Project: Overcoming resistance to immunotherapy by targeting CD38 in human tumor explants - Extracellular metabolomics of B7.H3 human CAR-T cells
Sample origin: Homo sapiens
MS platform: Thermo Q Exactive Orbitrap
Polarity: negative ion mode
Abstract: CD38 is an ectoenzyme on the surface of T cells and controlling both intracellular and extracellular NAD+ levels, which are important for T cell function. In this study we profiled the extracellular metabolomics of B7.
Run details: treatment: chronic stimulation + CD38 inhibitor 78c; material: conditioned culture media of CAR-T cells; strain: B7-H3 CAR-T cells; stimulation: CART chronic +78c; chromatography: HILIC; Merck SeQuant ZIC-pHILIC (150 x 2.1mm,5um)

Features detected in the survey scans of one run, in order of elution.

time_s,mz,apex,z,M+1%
521,261.071,1.7e6,-,-
521,228.064,1.0e6,-,-
521,217.082,8.2e5,-,-
521,309.045,7.7e5,-,-
521,156.030,7.4e5,-,-
521,470.081,6.1e5,-,-
521,215.014,5.7e5,-,-
521,203.103,5.6e5,-,-
521,554.158,5.4e5,-,-
521,506.058,5.1e5,-,-
521,248.077,5.1e5,-,-
521,277.050,4.8e5,-,-
521,138.875,4.8e5,-,-
522,94.925,2.4e6,-,-
522,125.024,1.3e6,-,-
522,320.061,1.3e6,-,-
522,279.072,1.3e6,-,-
522,317.062,9.0e5,-,-
522,227.067,8.7e5,-,-
523,292.103,6.0e5,-,-
523,404.083,4.2e5,-,-
523,199.048,4.2e5,-,-
524,291.035,8.2e5,-,-
524,286.911,6.5e5,-,-
524,395.095,4.6e5,-,-
525,145.019,2.3e6,-,-
525,326.064,1.8e6,-,-
525,285.025,1.5e6,-,-
525,189.051,1.5e6,-,-
525,332.066,1.1e6,-,-
525,160.025,1.0e6,-,-
525,191.039,9.6e5,-,-
525,162.048,6.1e5,-,-
525,178.975,4.8e5,-,-
525,112.987,3.2e5,-,-
525,366.072,3.1e5,-,-
526,196.985,2.2e6,-,-
526,182.987,2.1e6,-,-
526,361.006,1.3e6,-,-
526,222.991,1.2e6,-,-
526,125.001,8.0e5,-,-
526,164.839,6.3e5,-,-
526,232.924,5.5e5,-,-
526,169.061,2.9e5,-,-
526,128.072,2.5e5,-,-
528,214.049,1.3e6,-,-
528,210.931,1.2e6,-,-
528,128.892,1.1e6,-,-
528,233.043,9.6e5,-,-
528,273.072,7.8e5,-,-
528,198.982,7.5e5,-,-
528,214.012,6.0e5,-,-
528,130.957,5.6e5,-,-
528,134.865,4.9e5,-,-
528,126.998,4.4e5,-,-
528,264.072,2.9e5,-,-
529,112.999,2.4e6,-,-
529,208.934,1.6e6,-,-
529,234.061,1.2e6,-,-
529,128.040,1.0e6,-,-
529,144.066,6.7e5,-,-
529,154.014,6.4e5,-,-
529,246.056,5.8e5,-,-
529,344.075,4.4e5,-,-
529,295.006,4.3e5,-,-
529,132.030,4.2e5,-,-
530,142.998,2.5e6,-,-
530,192.066,2.0e6,-,-
530,215.015,1.8e6,-,-
530,199.019,1.6e6,-,-
530,802.335,1.4e6,-,-
530,275.040,1.2e6,-,-
530,142.051,1.1e6,-,-
530,215.065,1.1e6,-,-
530,280.049,1.1e6,-,-
530,215.055,9.0e5,-,-
530,144.994,7.6e5,-,-
530,102.019,7.6e5,-,-
530,154.998,7.4e5,-,-
530,154.027,6.5e5,-,-
530,112.988,6.5e5,-,-
530,291.083,5.9e5,-,-
530,144.968,5.9e5,-,-
530,170.045,5.7e5,-,-
530,489.673,4.8e5,-,-
530,182.045,4.4e5,-,-
531,323.061,2.6e6,-,-
531,187.024,1.7e6,-,-
531,291.071,1.6e6,-,-
531,275.053,1.4e6,-,-
531,231.051,1.2e6,-,-
531,363.037,1.1e6,-,-
531,159.029,1.0e6,-,-
531,116.035,9.9e5,-,-
531,857.351,9.3e5,-,-
531,114.019,8.7e5,-,-
531,137.035,8.0e5,-,-
531,534.217,7.3e5,3,65
531,213.016,6.3e5,-,-
531,144.030,5.2e5,-,-
531,366.120,5.0e5,-,-
531,496.147,4.7e5,-,-
531,276.072,4.6e5,-,-
531,152.035,4.6e5,-,-
531,145.050,4.4e5,-,-
532,217.020,2.4e6,-,-
532,242.051,1.5e6,-,-
532,215.117,1.4e6,-,-
532,215.052,1.4e6,-,-
532,212.020,1.3e6,-,-
532,166.009,1.2e6,-,-
532,391.032,1.2e6,-,-
532,237.124,1.0e6,-,-
532,70.946,1.0e6,-,-
532,237.061,9.7e5,-,-
532,153.030,7.8e5,-,-
532,217.115,5.5e5,-,-
532,136.891,4.1e5,-,-
532,91.740,4.0e5,-,-
533,201.051,8.5e5,-,-
533,166.038,7.9e5,-,-
533,243.083,5.8e5,-,-
533,97.973,5.0e5,-,-
533,202.072,4.1e5,-,-
535,174.045,2.0e6,-,-
535,305.051,1.6e6,-,-
535,123.061,1.5e6,-,-
535,72.943,1.3e6,-,-
535,176.042,1.2e6,-,-
535,155.059,1.2e6,-,-
535,151.026,1.0e6,-,-
535,334.125,1.0e6,-,-
535,111.008,1.0e6,-,-
535,74.024,1.0e6,-,-
535,857.851,8.9e5,-,-
535,241.029,8.3e5,-,-
535,243.050,6.8e5,-,-
535,216.945,6.5e5,-,-
535,306.099,6.4e5,-,-
535,108.902,5.0e5,-,-
535,96.922,4.6e5,-,-
536,228.993,2.6e6,-,-
536,176.056,2.1e6,-,-
536,158.082,1.7e6,-,-
536,129.055,1.4e6,-,-
536,439.147,1.4e6,-,-
536,194.049,1.4e6,-,-
536,801.834,1.3e6,1,62
536,263.096,1.1e6,-,-
536,112.015,9.9e5,-,-
536,178.050,9.6e5,-,-
536,316.025,9.3e5,-,-
536,110.072,9.2e5,-,-
536,84.951,8.5e5,-,-
536,146.045,8.2e5,-,-
536,158.045,7.4e5,-,-
536,155.011,7.2e5,-,-
536,559.132,6.5e5,-,-
536,298.113,6.1e5,-,-
536,245.029,5.9e5,-,-
536,190.039,5.4e5,-,-
536,168.035,4.6e5,-,-
537,82.954,2.3e6,-,-
537,403.081,2.2e6,-,-
537,168.024,1.0e6,-,-
537,405.078,1.0e6,-,-
537,351.121,9.6e5,-,-
537,215.114,8.1e5,-,-
537,343.089,7.5e5,-,-
537,208.985,5.9e5,-,-
538,165.032,2.6e6,-,-
538,84.009,1.4e6,-,-
538,391.087,1.2e6,-,-
538,162.077,8.9e5,-,-
538,173.045,7.1e5,-,-
538,179.019,5.9e5,-,-
538,159.066,5.3e5,-,-
538,304.067,4.6e5,-,-
539,364.056,1.3e6,-,-
539,356.097,6.4e5,-,-
540,269.013,2.5e6,-,-
540,195.810,1.5e6,-,-
540,164.071,1.3e6,-,-
540,199.804,1.0e6,-,-
540,336.062,9.1e5,-,-
540,160.061,7.3e5,-,-
540,171.006,7.0e5,-,-
541,383.099,2.3e6,-,-
541,197.807,1.7e6,-,-
541,367.069,1.7e6,-,-
541,309.063,1.7e6,-,-
541,345.103,1.7e6,-,-
541,222.998,1.3e6,-,-
541,172.061,9.4e5,-,-
541,191.036,7.0e5,-,-
541,368.088,6.7e5,-,-
541,373.044,6.4e5,-,-
541,457.063,5.2e5,-,-
541,122.061,5.0e5,-,-
541,137.024,4.7e5,-,-
541,162.012,4.6e5,-,-
541,180.066,4.5e5,-,-
543,310.114,2.7e6,-,-
543,307.114,2.1e6,-,-
543,532.155,1.9e6,-,-
543,331.088,1.5e6,-,-
543,227.114,1.4e6,-,-
543,425.063,9.4e5,-,-
543,526.126,8.5e5,-,-
543,92.047,8.4e5,-,-
543,337.105,8.1e5,-,-
543,387.059,7.7e5,-,-
543,268.017,7.6e5,-,-
543,343.041,6.3e5,-,-
543,263.057,5.7e5,-,-
543,310.124,4.7e5,-,-
543,88.274,4.1e5,-,-
543,456.066,3.1e5,-,-
544,527.122,1.9e6,1,32
544,112.051,1.4e6,-,-
544,268.103,1.0e6,-,-
544,165.097,9.6e5,-,-
544,165.028,7.8e5,-,-
544,89.021,6.4e5,-,-
544,224.995,6.2e5,-,-
544,431.066,5.2e5,-,-
544,239.076,4.2e5,-,-
544,121.050,3.5e5,-,-
544,267.071,2.9e5,-,-
545,540.141,1.8e6,-,-
545,449.076,1.8e6,-,-
545,116.071,1.2e6,-,-
545,112.040,8.5e5,-,-
545,135.045,7.3e5,-,-
545,225.061,6.9e5,-,-
545,163.049,6.1e5,-,-
545,187.022,5.2e5,-,-
545,116.972,4.9e5,-,-
545,371.099,4.8e5,-,-
545,86.033,3.6e5,-,-
546,311.037,2.4e6,-,-
546,264.072,1.0e6,-,-
546,381.084,5.8e5,-,-
546,194.045,5.5e5,-,-
546,492.103,5.0e5,-,-
546,351.092,3.6e5,-,-
546,169.061,3.2e5,-,-
546,325.058,2.9e5,-,-
547,114.056,2.6e6,-,-
547,73.029,1.9e6,-,-
547,293.009,1.7e6,-,-
547,493.099,1.6e6,-,-
547,181.071,1.1e6,-,-
547,215.018,9.7e5,-,-
547,176.071,9.5e5,-,-
547,317.024,8.9e5,-,-
547,320.061,6.4e5,-,-
547,177.040,6.2e5,-,-
547,239.022,6.0e5,-,-
547,299.097,5.7e5,-,-
547,136.040,3.1e5,-,-
547,262.064,3.1e5,-,-
548,83.014,2.5e6,-,-
548,151.984,1.5e6,-,-
548,249.024,1.2e6,-,-
548,330.051,1.0e6,-,-
548,293.051,1.0e6,-,-
548,549.172,4.4e5,-,-
548,282.064,4.4e5,-,-
548,167.034,3.9e5,-,-
548,107.035,3.8e5,-,-
548,193.035,3.3e5,-,-
548,103.040,3.0e5,-,-
548,165.098,2.6e5,-,-
549,235.045,2.4e6,-,-
549,97.029,1.6e6,-,-
549,72.993,1.0e6,-,-
549,148.991,8.2e5,-,-
549,89.027,5.8e5,-,-
549,151.051,5.0e5,-,-
549,277.032,4.9e5,-,-
549,255.071,4.5e5,-,-
549,455.084,4.4e5,-,-
549,221.012,4.1e5,-,-
549,216.050,3.3e5,-,-
549,171.040,2.8e5,-,-
551,546.170,2.0e6,-,-
551,265.056,1.9e6,-,-
551,335.061,1.2e6,-,-
551,118.980,1.1e6,-,-
551,141.019,1.1e6,-,-
551,141.017,1.1e6,-,-
551,153.016,8.2e5,-,-
551,385.115,7.2e5,-,-
551,110.024,6.9e5,-,-
551,204.056,4.2e5,-,-
551,207.050,4.0e5,-,-
551,427.060,4.0e5,-,-
551,409.024,3.7e5,-,-
551,307.084,3.4e5,-,-
551,411.094,3.1e5,-,-
551,262.056,2.9e5,-,-
551,449.109,2.8e5,-,-
552,205.052,1.5e6,-,-
552,155.993,1.1e6,-,-
552,391.068,5.5e5,-,-
552,351.110,4.9e5,-,-
552,223.045,4.4e5,-,-
552,139.040,3.6e5,-,-
552,81.034,3.6e5,-,-
552,154.050,3.0e5,-,-
552,303.035,2.8e5,-,-
552,96.009,2.7e5,-,-
552,115.059,2.5e5,-,-
553,445.081,1.2e6,1,17
553,321.079,1.2e6,-,-
553,205.017,8.6e5,-,-
553,239.064,8.2e5,-,-
553,227.064,6.8e5,-,-
553,335.094,3.9e5,-,-
553,176.038,3.9e5,-,-
553,263.040,3.7e5,-,-
553,394.103,3.7e5,-,-
553,131.090,3.0e5,-,-
553,138.019,2.5e5,-,-
554,554.158,2.6e6,-,-
554,115.040,1.1e6,-,-
554,395.099,9.8e5,-,-
554,535.155,9.7e5,-,-
554,435.077,8.5e5,-,-
554,281.026,6.9e5,-,-
554,127.040,5.2e5,-,-
554,145.050,4.7e5,-,-
554,416.178,4.7e5,-,-
554,453.104,4.6e5,-,-
554,471.078,4.5e5,-,-
554,346.991,4.3e5,-,-
554,206.066,4.3e5,-,-
554,307.047,3.6e5,-,-
554,148.043,3.5e5,-,-
554,394.116,3.4e5,-,-
554,168.066,3.2e5,-,-
554,109.029,3.1e5,-,-
554,703.209,3.0e5,-,-
554,161.052,2.7e5,-,-
555,203.020,2.7e6,-,-
555,320.067,1.4e6,-,-
555,350.077,1.3e6,-,-
555,361.006,1.2e6,-,-
555,91.040,1.1e6,-,-
555,227.103,1.1e6,-,-
555,175.061,8.0e5,-,-
555,369.086,7.6e5,-,-
555,98.024,6.9e5,-,-
555,395.083,6.2e5,-,-
555,123.008,6.2e5,-,-
555,371.071,6.2e5,-,-
555,219.175,5.6e5,-,-
555,397.078,5.4e5,-,-
555,553.160,4.4e5,-,-
555,315.099,4.1e5,-,-
555,539.121,4.1e5,-,-
555,511.110,3.6e5,-,-
555,187.072,3.6e5,-,-
555,246.061,3.4e5,-,-
555,394.079,3.2e5,-,-
555,423.094,3.1e5,-,-
555,567.118,3.0e5,-,-
555,151.040,3.0e5,-,-
555,294.179,3.0e5,-,-
555,164.056,2.9e5,-,-
555,363.056,2.9e5,-,-
555,470.081,2.8e5,-,-
555,481.099,2.5e5,-,-
555,206.030,2.4e5,-,-
556,245.029,1.7e6,-,-
556,495.162,1.6e6,-,-
556,300.119,1.1e6,-,-
556,125.035,1.1e6,-,-
556,322.082,7.5e5,-,-
556,371.083,7.1e5,-,-
556,332.114,6.7e5,-,-
556,348.074,6.7e5,-,-
556,481.147,5.9e5,-,-
556,433.078,5.6e5,-,-
556,333.063,5.5e5,-,-
556,181.038,5.3e5,-,-
556,360.010,5.0e5,-,-
556,494.166,4.7e5,-,-
556,87.045,4.2e5,-,-
556,362.089,3.2e5,-,-
556,212.056,3.1e5,-,-
556,403.102,3.0e5,-,-
556,726.841,2.5e5,-,-
557,382.103,2.7e6,-,-
557,333.110,2.6e6,1,10
557,109.040,2.0e6,-,-
557,230.066,1.6e6,-,-
557,247.093,1.3e6,-,-
557,449.121,8.7e5,-,-
